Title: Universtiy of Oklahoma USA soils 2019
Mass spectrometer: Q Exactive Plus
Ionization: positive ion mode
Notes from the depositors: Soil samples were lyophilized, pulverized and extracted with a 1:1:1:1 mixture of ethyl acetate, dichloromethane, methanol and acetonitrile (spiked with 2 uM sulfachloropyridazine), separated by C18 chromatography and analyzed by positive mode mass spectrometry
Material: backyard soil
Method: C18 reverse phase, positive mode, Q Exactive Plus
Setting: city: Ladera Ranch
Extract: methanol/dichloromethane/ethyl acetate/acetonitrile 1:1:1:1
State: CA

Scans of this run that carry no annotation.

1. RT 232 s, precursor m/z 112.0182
(54.9818 : 5), (56.9656 : 78), (61.0404 : 22), (67.0546 : 5), (68.0081 : 33), (69.0326 : 5), (70.9425 : 9), (77.0133 : 100), (84.0812 : 6), (86.0184 : 42)
(88.0048 : 6), (89.0023 : 81), (98.0076 : 68), (100.0289 : 5)

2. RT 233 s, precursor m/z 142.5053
(60.9584 : 13), (60.9871 : 7), (72.9377 : 3), (78.9975 : 13), (97.0079 : 34), (102.0132 : 13), (113.9640 : 10), (120.0236 : 100)

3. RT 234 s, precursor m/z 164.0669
(56.9657 : 3), (71.0444 : 4), (82.0143 : 15), (100.0246 : 100), (116.9665 : 2), (118.0349 : 29), (120.1020 : 2), (123.0404 : 19), (139.9822 : 3), (140.0298 : 10)
(140.9823 : 11), (141.0247 : 50), (141.0507 : 4)

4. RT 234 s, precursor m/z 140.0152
(56.9655 : 23), (57.9354 : 2), (74.0970 : 100), (80.9457 : 2), (114.0891 : 12), (116.9653 : 15), (116.9723 : 7)

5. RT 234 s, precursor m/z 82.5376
(55.0550 : 76), (56.9655 : 58), (71.0298 : 100), (72.9514 : 13)

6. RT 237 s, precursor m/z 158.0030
(56.9655 : 6), (78.9975 : 23), (97.0079 : 72), (106.9922 : 57), (112.0761 : 2), (120.0238 : 6), (125.0025 : 100), (130.0078 : 8), (148.0183 : 10), (158.0029 : 4)

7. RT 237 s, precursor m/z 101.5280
(56.9655 : 100), (70.0131 : 18), (79.0183 : 55), (88.0235 : 16)

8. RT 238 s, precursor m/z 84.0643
(56.0502 : 100), (57.0706 : 3)

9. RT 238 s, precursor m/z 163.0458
(80.9455 : 14), (84.9600 : 5), (98.9558 : 6), (105.0338 : 3), (116.9664 : 22), (122.0191 : 8), (138.0340 : 8), (139.9821 : 45), (140.0298 : 100), (145.0648 : 2)
(163.0457 : 48)

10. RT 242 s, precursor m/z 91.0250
(56.9655 : 100), (73.0848 : 3), (77.0132 : 4), (79.0183 : 14), (88.0236 : 12)

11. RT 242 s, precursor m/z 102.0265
(56.9655 : 100), (70.0131 : 15), (79.0183 : 50), (88.0235 : 24)

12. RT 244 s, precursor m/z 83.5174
(51.5296 : 17), (51.6110 : 17), (55.0549 : 26), (56.0502 : 100), (72.2857 : 24)

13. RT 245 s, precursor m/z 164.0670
(56.9657 : 2), (82.0142 : 21), (100.0246 : 100), (102.0918 : 3), (117.9663 : 3), (118.0350 : 22), (123.0405 : 17), (140.0297 : 7), (140.9827 : 11), (141.0246 : 37)
(164.0688 : 2)

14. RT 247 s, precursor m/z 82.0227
(56.9655 : 100), (79.0183 : 7)

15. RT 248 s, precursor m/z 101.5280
(56.9655 : 100), (70.0131 : 18), (79.0183 : 53), (88.0235 : 17)

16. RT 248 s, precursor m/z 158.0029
(56.9654 : 6), (78.9975 : 23), (97.0079 : 69), (106.9921 : 59), (112.1121 : 3), (120.0236 : 6), (125.0025 : 100), (130.0078 : 13), (148.0183 : 14), (158.0027 : 4)

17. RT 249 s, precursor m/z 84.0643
(56.0502 : 100), (56.9617 : 3)

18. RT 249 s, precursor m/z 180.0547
(54.0346 : 4), (56.9655 : 100), (97.9916 : 29), (116.0020 : 16), (139.0177 : 3), (156.9742 : 3), (174.9847 : 18)

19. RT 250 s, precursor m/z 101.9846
(56.9655 : 100), (70.0131 : 14), (79.0184 : 54), (88.0235 : 24)

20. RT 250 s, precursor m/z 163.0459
(80.9456 : 13), (84.9600 : 6), (98.9560 : 3), (105.0338 : 3), (116.9663 : 21), (117.0700 : 5), (122.0191 : 8), (138.0341 : 5), (139.9820 : 35), (140.0297 : 100)
(145.0648 : 5), (163.0457 : 53)

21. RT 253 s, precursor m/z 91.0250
(56.9655 : 100), (65.0393 : 3), (73.0846 : 4), (75.8816 : 2), (77.0132 : 6), (79.0184 : 8), (88.0234 : 6)

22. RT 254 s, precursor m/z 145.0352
(60.9872 : 5), (78.9975 : 7), (84.9600 : 2), (97.0079 : 10), (104.0088 : 4), (121.9664 : 4), (122.0193 : 100), (145.0351 : 10)

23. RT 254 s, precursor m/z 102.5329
(56.9655 : 100), (70.0132 : 6), (79.0184 : 41), (88.0236 : 18)

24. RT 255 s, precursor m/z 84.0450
(56.0502 : 21), (72.0752 : 1), (82.0845 : 1), (84.0448 : 100)

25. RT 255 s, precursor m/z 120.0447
(92.0500 : 11), (102.0918 : 100), (120.0445 : 12)

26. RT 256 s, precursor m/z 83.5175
(56.0502 : 100), (64.8378 : 17), (72.8606 : 23)

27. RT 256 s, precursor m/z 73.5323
(50.4966 : 8), (55.5842 : 6), (56.0502 : 100), (57.0342 : 47), (57.0705 : 9), (62.5155 : 7), (70.8560 : 7)

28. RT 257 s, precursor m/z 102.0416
(56.9655 : 100), (70.0131 : 15), (79.0184 : 50), (88.0236 : 23)

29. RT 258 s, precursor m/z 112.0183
(56.9654 : 53), (61.0405 : 10), (68.0083 : 29), (77.0133 : 100), (86.0187 : 24), (89.0023 : 74), (98.0074 : 61)

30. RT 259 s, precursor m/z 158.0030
(56.9654 : 6), (78.9975 : 23), (97.0079 : 59), (106.9922 : 54), (112.0761 : 3), (112.1124 : 3), (115.0471 : 3), (120.0236 : 5), (125.0026 : 100), (130.0081 : 10)
(148.0181 : 11), (158.0026 : 3)

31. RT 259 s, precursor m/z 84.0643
(56.0502 : 100), (56.8986 : 3)

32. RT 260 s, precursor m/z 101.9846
(56.9655 : 100), (70.0132 : 13), (79.0184 : 52), (88.0235 : 24)

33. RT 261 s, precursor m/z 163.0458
(80.9456 : 10), (84.9600 : 4), (98.9559 : 3), (105.0338 : 9), (116.9663 : 17), (117.0703 : 2), (122.0191 : 8), (138.0345 : 7), (139.9820 : 31), (140.0296 : 100)
(145.0643 : 2), (163.0457 : 51)

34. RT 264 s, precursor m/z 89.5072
(61.0292 : 31), (70.0658 : 5), (72.0447 : 12), (72.0813 : 100)

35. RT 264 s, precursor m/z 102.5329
(56.9655 : 100), (70.0132 : 9), (79.0184 : 40), (88.0235 : 21)

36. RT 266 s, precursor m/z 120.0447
(58.0659 : 5), (97.0079 : 9), (102.0917 : 100), (120.0444 : 12)

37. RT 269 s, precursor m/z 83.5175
(56.0502 : 100), (66.0469 : 19), (73.0334 : 27)

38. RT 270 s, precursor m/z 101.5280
(56.9655 : 100), (70.0131 : 17), (79.0183 : 53), (88.0235 : 16)

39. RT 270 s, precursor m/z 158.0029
(56.9655 : 6), (57.0706 : 2), (69.0704 : 2), (78.9974 : 24), (97.0079 : 63), (106.9921 : 56), (112.1123 : 4), (120.0237 : 7), (125.0025 : 100), (130.0079 : 13)
(148.0182 : 13)

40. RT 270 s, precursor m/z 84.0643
(56.0502 : 100), (67.0548 : 4)

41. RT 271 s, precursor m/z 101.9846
(56.9655 : 100), (70.0131 : 16), (79.0184 : 48), (88.0235 : 25)

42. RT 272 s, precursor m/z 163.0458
(80.9455 : 8), (84.9602 : 6), (98.9560 : 3), (105.0338 : 17), (116.9663 : 15), (122.0194 : 9), (138.0343 : 7), (139.9821 : 26), (140.0297 : 100), (163.0457 : 54)

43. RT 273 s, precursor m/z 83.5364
(56.0502 : 100), (66.9682 : 54), (72.9208 : 54), (77.8815 : 49)

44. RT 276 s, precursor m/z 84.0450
(56.0502 : 22), (84.0448 : 100)

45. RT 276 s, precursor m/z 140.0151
(56.9655 : 29), (74.0970 : 100), (114.0894 : 3), (116.9658 : 7), (116.9729 : 5)

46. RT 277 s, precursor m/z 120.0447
(61.9322 : 6), (70.9376 : 6), (70.9411 : 11), (74.0610 : 8), (96.9956 : 5), (97.0078 : 9), (102.0916 : 100), (120.0447 : 13)

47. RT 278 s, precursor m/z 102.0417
(56.9655 : 100), (70.0132 : 13), (79.0184 : 52), (88.0235 : 20)

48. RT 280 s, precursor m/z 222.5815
(54.0346 : 6), (56.9655 : 17), (103.0069 : 9), (121.0173 : 4), (158.9698 : 6), (170.0122 : 4), (174.9847 : 4), (176.9805 : 100), (181.9859 : 8), (184.0279 : 7)
(188.0230 : 10), (194.9912 : 14), (199.9965 : 73), (202.0386 : 11)

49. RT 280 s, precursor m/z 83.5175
(51.4829 : 52), (52.5503 : 47), (56.0503 : 100), (63.6319 : 48), (71.6622 : 94), (75.9958 : 53), (76.3283 : 50)

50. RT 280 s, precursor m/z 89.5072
(61.0291 : 29), (66.6692 : 3), (70.2390 : 19), (72.0449 : 15), (72.0814 : 100)

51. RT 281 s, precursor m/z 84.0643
(56.0502 : 100)

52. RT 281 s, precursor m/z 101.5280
(56.9655 : 100), (70.0131 : 16), (79.0184 : 51), (88.0235 : 18)

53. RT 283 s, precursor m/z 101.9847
(56.9655 : 100), (70.0132 : 13), (79.0184 : 53), (88.0236 : 24)

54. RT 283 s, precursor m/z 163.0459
(56.9655 : 5), (80.9455 : 9), (84.9601 : 4), (105.0340 : 6), (116.9662 : 11), (122.0187 : 5), (138.0339 : 9), (139.9820 : 25), (140.0297 : 100), (163.0458 : 54)

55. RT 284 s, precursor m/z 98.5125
(56.9655 : 100)

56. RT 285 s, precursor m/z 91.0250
(56.9655 : 100), (77.0131 : 8), (85.0543 : 5)

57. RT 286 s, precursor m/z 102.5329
(56.9655 : 100), (70.0132 : 12), (79.0184 : 50), (88.0236 : 25)

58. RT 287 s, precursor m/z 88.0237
(60.0451 : 6), (70.0657 : 100), (71.0133 : 31), (71.0497 : 7)

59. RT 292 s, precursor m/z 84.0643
(55.0550 : 3), (56.0502 : 100), (69.0580 : 5)

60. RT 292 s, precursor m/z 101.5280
(56.9655 : 100), (70.0131 : 17), (79.0183 : 50), (88.0235 : 17)
